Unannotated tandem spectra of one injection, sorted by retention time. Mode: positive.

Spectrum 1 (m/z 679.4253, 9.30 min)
strong (>30%): 643.6355 644.6374 661.6645
medium (5-30%): 292.2997 293.3022 361.3542 362.3621 363.3563 642.6368 660.6619

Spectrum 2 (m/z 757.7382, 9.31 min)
strong (>30%): 757.7393
medium (5-30%): 100.1136 184.0743 337.2345 338.2434 697.5811
weak (<5%): 83.0876 337.2529 355.2514 356.2525

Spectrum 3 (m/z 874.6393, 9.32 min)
strong (>30%): 217.0178 680.6188 874.6464
weak (<5%): 195.0364

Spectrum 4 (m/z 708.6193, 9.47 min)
strong (>30%): 369.3513 708.6227
medium (5-30%): 277.2203 295.2242 667.2393
weak (<5%): 59.0627 149.1331 607.3889 673.5959 691.4874

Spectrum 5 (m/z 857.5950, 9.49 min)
strong (>30%): 195.0346 857.5927
medium (5-30%): 184.0727 626.5163 762.5013 840.6710
weak (<5%): 59.0629 625.5281 774.5309 792.5337

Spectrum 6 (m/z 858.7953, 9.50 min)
strong (>30%): 547.4677 549.4836 575.5044 858.7975
medium (5-30%): 195.0349 543.4386 573.4882 599.4998 601.5161 841.6871

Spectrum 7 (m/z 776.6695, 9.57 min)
strong (>30%): 575.5023 776.6697
medium (5-30%): 477.3898 479.4024 503.4066 505.4258
weak (<5%): 519.4355 533.4531 547.4674 758.7394

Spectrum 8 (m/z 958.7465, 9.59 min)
strong (>30%): 958.7560
medium (5-30%): 623.5072 647.5057 649.5222 671.5085 764.5979 941.6874
weak (<5%): 385.2733 613.4763 941.7156

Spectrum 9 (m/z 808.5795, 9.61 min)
strong (>30%): 808.5770
medium (5-30%): 184.0732 577.5139
weak (<5%): 521.4493 549.4902 551.4980 603.5319 625.4980 625.5191 749.5090

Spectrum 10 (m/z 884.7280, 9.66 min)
strong (>30%): 884.7264
medium (5-30%): 549.4860 573.4843 575.4996 597.4849 625.5171 867.6984
weak (<5%): 577.5132 599.5004 601.5170

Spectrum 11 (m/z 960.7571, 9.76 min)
strong (>30%): 649.5179 960.7604
medium (5-30%): 647.5029 651.5278 943.7475
weak (<5%): 599.4912 615.5079 625.5287 925.7889 943.8441

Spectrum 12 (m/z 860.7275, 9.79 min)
strong (>30%): 549.4818 860.7215
medium (5-30%): 551.5005 573.4854 575.5013 577.5205 843.7022
weak (<5%): 547.4637 587.4667 601.5195

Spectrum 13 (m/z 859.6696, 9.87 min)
strong (>30%): 859.6599
medium (5-30%): 184.0725 195.0359 801.6993 842.6967
weak (<5%): 59.0638 801.6634 842.6629 842.7576 842.8229

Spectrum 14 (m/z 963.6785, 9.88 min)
strong (>30%): 963.6755
medium (5-30%): 649.5115 650.5223 652.5347
weak (<5%): 618.5041 628.5411 648.4933 648.5195 651.5248 946.7499

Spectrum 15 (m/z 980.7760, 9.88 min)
strong (>30%): 786.5947 980.7661
medium (5-30%): 184.0724 635.4946
weak (<5%): 635.5201 647.4896 647.5120 695.4675 898.6959 963.7016

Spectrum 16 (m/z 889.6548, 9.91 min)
strong (>30%): 889.6600
medium (5-30%): 576.5027 601.5167 602.5190
weak (<5%): 574.4832 575.4941 576.5278 604.5342 872.7141 872.7388

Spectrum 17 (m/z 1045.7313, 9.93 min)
strong (>30%): 195.0364 1045.7386
weak (<5%): 116.9698 623.4950 647.4919 649.5115 698.5093 700.5278 851.6705 851.6953

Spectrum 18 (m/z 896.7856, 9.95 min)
strong (>30%): 597.4805 598.4861 599.4939 600.5030 601.5088 879.7303
medium (5-30%): 574.4874 575.4921 596.4746 603.5270

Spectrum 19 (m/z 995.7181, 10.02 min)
strong (>30%): 649.5145 650.5193
medium (5-30%): 195.0358 648.5063 696.5004 978.7559
weak (<5%): 311.2348 339.2883 647.5030 695.4996

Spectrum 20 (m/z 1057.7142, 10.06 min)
strong (>30%): 195.0357 1057.7104
medium (5-30%): 863.6692 875.7194 999.7413
weak (<5%): 116.9698 899.7130 899.7407 975.7311 1004.6689

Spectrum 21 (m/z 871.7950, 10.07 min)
strong (>30%): 573.4869 574.4895 575.5021 576.5053 597.4871 598.4905 599.5026 600.5054 854.7279
medium (5-30%): 572.4751

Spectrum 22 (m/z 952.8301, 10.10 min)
strong (>30%): 952.8173
medium (5-30%): 100.1138 758.5670
weak (<5%): 184.0740 603.5350 623.4998 649.5152 934.8561 935.7806 935.8584

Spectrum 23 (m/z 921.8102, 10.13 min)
strong (>30%): 575.5010 576.5043 624.5043 648.5046 904.7428
medium (5-30%): 601.5161 602.5201 622.4886 623.5009 647.5015

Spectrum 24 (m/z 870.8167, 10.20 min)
strong (>30%): 549.4855 551.5018 573.4852 575.5006 597.4866 599.5009 853.7225
medium (5-30%): 313.2736 571.4705 603.5298

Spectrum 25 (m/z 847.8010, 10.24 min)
strong (>30%): 547.4717 548.4749 549.4869 550.4897 573.4871 574.4901 575.5027 576.5052 602.5209
medium (5-30%): 830.7278

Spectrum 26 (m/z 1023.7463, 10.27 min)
strong (>30%): 195.0365 1023.7510
medium (5-30%): 116.9687
weak (<5%): 873.7706

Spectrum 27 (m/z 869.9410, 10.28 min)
strong (>30%): 570.5751 572.5747 598.5745 602.5121 852.8129
medium (5-30%): 572.4847 588.5963 596.5787 597.4875 852.8624

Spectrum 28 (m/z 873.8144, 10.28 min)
strong (>30%): 573.4855 574.4883 575.4993 576.5020 578.5193 599.5002 600.5032 602.5190 856.7418
medium (5-30%): 601.5174

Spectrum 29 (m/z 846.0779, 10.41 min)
strong (>30%): 546.5569 547.4705 548.5775 573.4916 828.8193
medium (5-30%): 184.0704 549.4741 566.5757 787.6190 828.8546

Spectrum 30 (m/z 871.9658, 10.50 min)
strong (>30%): 572.5778 574.5925
medium (5-30%): 250.2542 563.5043 574.4908 577.5288 600.6039 813.6660 854.7321 854.8259

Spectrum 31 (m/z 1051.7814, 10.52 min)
strong (>30%): 195.0363 1051.7838
weak (<5%): 116.9683 184.0736

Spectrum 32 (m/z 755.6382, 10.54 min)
strong (>30%): 755.6391
medium (5-30%): 59.0631
weak (<5%): 351.2302 482.4691

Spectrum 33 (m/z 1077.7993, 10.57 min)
strong (>30%): 195.0360 1077.8004
weak (<5%): 116.9682 184.0736 605.5541 883.7720

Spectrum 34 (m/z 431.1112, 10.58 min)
strong (>30%): 195.0355 237.0826
medium (5-30%): 116.9684 431.1158

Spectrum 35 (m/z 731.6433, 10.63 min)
strong (>30%): 731.6395
medium (5-30%): 59.0628 184.0733
weak (<5%): 371.3532 384.3728

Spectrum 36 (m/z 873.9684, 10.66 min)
strong (>30%): 574.5941 576.5084 600.5096 856.8317 856.8572
medium (5-30%): 252.2641 575.5063 599.4942 815.7089 856.7538

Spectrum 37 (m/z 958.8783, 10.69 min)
strong (>30%): 958.8704
medium (5-30%): 100.1110 923.8974 941.8108 941.9343
weak (<5%): 74.0979 184.0698 935.8356 941.8348

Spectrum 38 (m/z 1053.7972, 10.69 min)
strong (>30%): 195.0358 1053.7925
medium (5-30%): 184.0741
weak (<5%): 116.9693

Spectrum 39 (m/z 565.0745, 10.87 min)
strong (>30%): 371.0536
medium (5-30%): 195.0370 310.9954 329.0083 565.0797
weak (<5%): 268.9492 353.0415

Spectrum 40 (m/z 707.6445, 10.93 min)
strong (>30%): 383.3690 384.3711 707.6400
medium (5-30%): 59.0635 648.5243 690.6277
weak (<5%): 195.0345 299.2681

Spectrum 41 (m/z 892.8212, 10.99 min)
strong (>30%): 892.8263
medium (5-30%): 577.5172 591.5317 593.5476 605.5466 619.5627
weak (<5%): 579.5345 607.5612 621.5831 857.7015

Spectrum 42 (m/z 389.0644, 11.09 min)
strong (>30%): 195.0358
medium (5-30%): 116.9681 371.0526 389.0638
weak (<5%): 134.9782

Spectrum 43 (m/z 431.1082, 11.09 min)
strong (>30%): 195.0361 237.0828
medium (5-30%): 116.9679 431.1108
weak (<5%): 134.9791

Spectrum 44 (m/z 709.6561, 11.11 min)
strong (>30%): 709.6571
medium (5-30%): 59.0635
weak (<5%): 195.0340 237.0806 384.3616 410.3801 452.9728 674.4218 691.4275

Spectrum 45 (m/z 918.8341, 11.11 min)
strong (>30%): 918.8430
medium (5-30%): 577.5132 605.5447 617.5461 619.5604 645.5760
weak (<5%): 549.4869 613.8859 631.5530 647.5895

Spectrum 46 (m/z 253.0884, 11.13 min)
strong (>30%): 59.0635 116.9689 195.0362
medium (5-30%): 134.9774 253.0881
weak (<5%): 88.9377 114.9509 152.9889 193.0012

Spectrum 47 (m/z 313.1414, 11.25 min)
strong (>30%): 91.0550 149.0223 313.1459
medium (5-30%): 65.0377 205.0900 226.9849 231.0649 255.1429 269.0217 296.2072

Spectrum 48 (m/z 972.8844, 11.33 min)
strong (>30%): 972.8880
medium (5-30%): 603.5271 673.6098 675.6246
weak (<5%): 575.4998 601.5113 671.5906 699.6118 699.6350 954.9666

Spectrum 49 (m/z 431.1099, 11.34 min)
strong (>30%): 195.0361 237.0825
medium (5-30%): 116.9678 431.1125
weak (<5%): 134.9786

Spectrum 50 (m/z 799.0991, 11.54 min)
strong (>30%): 217.0174 411.0454
medium (5-30%): 605.0715 799.0996
weak (<5%): 393.0376 587.0558

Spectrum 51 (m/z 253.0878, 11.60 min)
strong (>30%): 59.0635 116.9686 195.0362
medium (5-30%): 134.9787 253.0889
weak (<5%): 88.9373 114.9522 152.9899

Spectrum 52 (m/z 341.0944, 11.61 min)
strong (>30%): 259.0656 341.0933
medium (5-30%): 229.0417
weak (<5%): 91.0558 104.9934 165.0638 212.8686 239.0014 280.9585 323.2015

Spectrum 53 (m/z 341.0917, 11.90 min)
strong (>30%): 259.0648 341.0927
medium (5-30%): 152.0604 215.0291 228.0921 229.0394 265.0611
weak (<5%): 165.0722 167.0867 280.9076

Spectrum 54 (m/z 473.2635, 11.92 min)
strong (>30%): 195.0357 237.0833
medium (5-30%): 116.9680 279.0921 473.2631
weak (<5%): 59.0631 134.9790 388.2058 412.9662 413.3359

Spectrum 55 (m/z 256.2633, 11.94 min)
strong (>30%): 105.0345 163.0755 239.1299 256.2640
medium (5-30%): 59.0528 77.0413 113.9513 154.9769 195.9577 239.1496

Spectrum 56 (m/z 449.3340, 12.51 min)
strong (>30%): 59.0631 195.0381
medium (5-30%): 238.9988 254.9736 255.1535 318.9818 364.1338 388.9786 389.1234 431.0098

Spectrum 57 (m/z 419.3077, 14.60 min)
strong (>30%): 149.0231 314.9857
medium (5-30%): 71.0881 85.1027 127.1486 195.0362 275.1656 293.1775 358.9443 402.3511

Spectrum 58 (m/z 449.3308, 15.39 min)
strong (>30%): 59.0630 195.0352
medium (5-30%): 116.9691 196.0415 217.0156 238.9982 254.9729 272.9755
weak (<5%): 197.0412 255.1200

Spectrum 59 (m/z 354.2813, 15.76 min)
strong (>30%): 59.0519 103.0766 175.1338 312.9714 337.2268
medium (5-30%): 87.0472 273.2573 294.0028 319.2830 337.2095

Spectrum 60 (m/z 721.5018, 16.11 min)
strong (>30%): 721.5023
weak (<5%): 59.0647 406.2096

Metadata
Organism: Homo sapiens
Run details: time: baseline; method: positive mode; treatment: before aromatase inhibitor therapy; clinical group: no significant arthralgia, stayed on therapy; material: serum
Dataset: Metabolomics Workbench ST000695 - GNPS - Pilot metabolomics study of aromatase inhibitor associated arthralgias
